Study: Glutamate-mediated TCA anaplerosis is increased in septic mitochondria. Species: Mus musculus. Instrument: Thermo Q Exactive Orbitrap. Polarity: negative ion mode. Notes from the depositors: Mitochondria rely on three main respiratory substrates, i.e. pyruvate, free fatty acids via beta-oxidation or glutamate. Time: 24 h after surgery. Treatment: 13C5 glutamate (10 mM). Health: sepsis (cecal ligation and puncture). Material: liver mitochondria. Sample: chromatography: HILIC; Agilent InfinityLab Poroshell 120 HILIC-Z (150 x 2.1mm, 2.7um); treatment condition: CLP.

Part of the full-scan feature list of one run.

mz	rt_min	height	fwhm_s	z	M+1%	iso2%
119.034	1.46	1.3e6	2	-	-	-
684.215	1.47	1.7e6	3	-	-	-
342.123	1.47	1.6e6	5	-	-	-
456.173	1.47	1.2e6	3	-	-	-
113.024	1.47	9.4e5	5	-	-	-
101.023	1.47	6.4e5	3	-	-	-
85.280	1.47	6.4e5	3	-	-	-
339.279	1.47	5.3e5	6	-	-	-
445.121	1.47	4.8e5	6	-	-	-
501.220	1.47	4.2e5	5	-	-	-
688.464	1.47	4.1e5	7	-	-	-
441.126	1.47	3.7e5	6	-	-	-
340.257	1.47	2.2e5	7	-	-	-
321.083	1.47	2.1e5	3	-	-	-
417.126	1.48	4.1e6	7	1	15	-
76.139	1.48	3.3e6	3	-	-	-
119.034	1.48	2.4e6	3	-	-	-
342.121	1.48	2.3e6	3	-	-	-
71.013	1.48	2.3e6	3	-	-	-
684.198	1.48	2.1e6	5	1	27	-
388.110	1.48	1.6e6	5	1	14	-
431.142	1.48	1.4e6	5	1	16	-
729.229	1.48	1.2e6	6	1	28	-
170.809	1.48	1.1e6	6	-	-	-
681.209	1.48	9.7e5	4	-	-	-
445.157	1.48	9.0e5	13	1	23	-
82.586	1.48	8.3e5	4	-	-	-
443.142	1.48	8.2e5	6	-	-	-
488.164	1.48	5.6e5	4	-	-	-
342.954	1.48	5.6e5	6	-	-	-
76.251	1.48	5.4e5	4	-	-	-
114.041	1.48	5.2e5	3	-	-	-
384.116	1.48	4.7e5	4	-	-	-
117.124	1.48	4.2e5	5	-	-	-
457.157	1.48	3.9e5	2	-	-	-
339.093	1.48	3.8e5	5	-	-	-
435.092	1.48	3.4e5	6	-	-	-
521.174	1.48	3.4e5	5	-	-	-
459.137	1.48	2.9e5	6	-	-	-
399.116	1.48	2.8e5	4	-	-	-
683.697	1.48	2.8e5	6	-	-	-
100.285	1.48	2.5e5	17	-	-	-
682.750	1.48	2.4e5	7	-	-	-
249.062	1.48	2.4e5	5	-	-	-
171.060	1.48	2.1e5	9	-	-	-
429.126	1.49	1.4e6	6	1	16	-
113.930	1.49	1.2e6	3	-	-	-
469.132	1.49	5.0e5	6	-	-	-
678.047	1.49	4.1e5	6	-	-	-
464.142	1.49	3.6e5	6	-	-	-
413.130	1.49	3.1e5	3	-	-	-
339.284	1.50	4.8e5	6	-	-	-
688.450	1.50	3.7e5	6	-	-	-
678.058	1.50	3.2e5	4	-	-	-
101.021	1.50	2.9e5	8	-	-	-
239.078	1.50	2.6e5	11	-	-	-
221.067	1.51	2.9e6	7	1	9	-
179.056	1.51	2.4e6	7	-	-	-
401.117	1.51	1.7e6	6	-	-	-
683.264	1.51	1.4e6	8	-	-	-
85.279	1.51	1.2e6	15	-	-	-
113.025	1.51	8.6e5	7	-	-	-
71.012	1.51	5.2e5	4	-	-	-
341.082	1.51	4.2e5	3	-	-	-
253.093	1.51	2.7e5	7	-	-	-
558.217	1.51	2.6e5	13	-	-	-
401.117	1.52	1.4e6	5	-	-	-
683.300	1.52	2.3e5	15	-	-	-
341.095	1.53	1.9e6	4	-	-	-
101.024	1.53	1.4e6	8	-	-	-
208.060	1.53	1.2e6	3	-	-	-
719.201	1.53	9.2e5	18	1	31	-
572.232	1.53	6.7e5	5	-	-	-
87.009	1.53	5.6e5	10	-	-	-
404.105	1.54	1.9e6	23	-	-	-
545.221	1.54	1.5e6	13	-	-	-
79.957	1.54	1.1e6	8	-	-	-
161.046	1.54	7.3e5	6	-	-	-
113.930	1.54	6.4e5	10	-	-	-
533.185	1.54	3.7e5	7	-	-	-
137.548	1.54	3.4e5	13	-	-	-
518.194	1.54	2.6e5	9	-	-	-
232.094	1.54	2.3e5	10	-	-	-
205.083	1.54	2.3e5	10	-	-	-
88.040	1.54	2.1e5	4	-	-	-
79.957	1.55	9.9e5	3	-	-	-
99.147	1.55	9.7e5	3	-	-	-
71.013	1.55	7.5e5	9	-	-	-
586.247	1.55	5.6e5	6	1	41	-
143.035	1.55	4.2e5	7	-	-	-
543.205	1.55	3.5e5	6	-	-	-
129.056	1.55	2.8e5	16	-	-	-
515.127	1.55	2.7e5	7	-	-	-
496.180	1.55	2.5e5	10	-	-	-
189.088	1.55	2.4e5	7	-	-	-
114.042	1.55	2.4e5	6	-	-	-
105.038	1.55	2.3e5	3	-	-	-
134.047	1.56	5.6e5	5	-	-	-
244.131	1.56	4.2e5	5	-	-	-
131.035	1.56	3.1e5	9	-	-	-
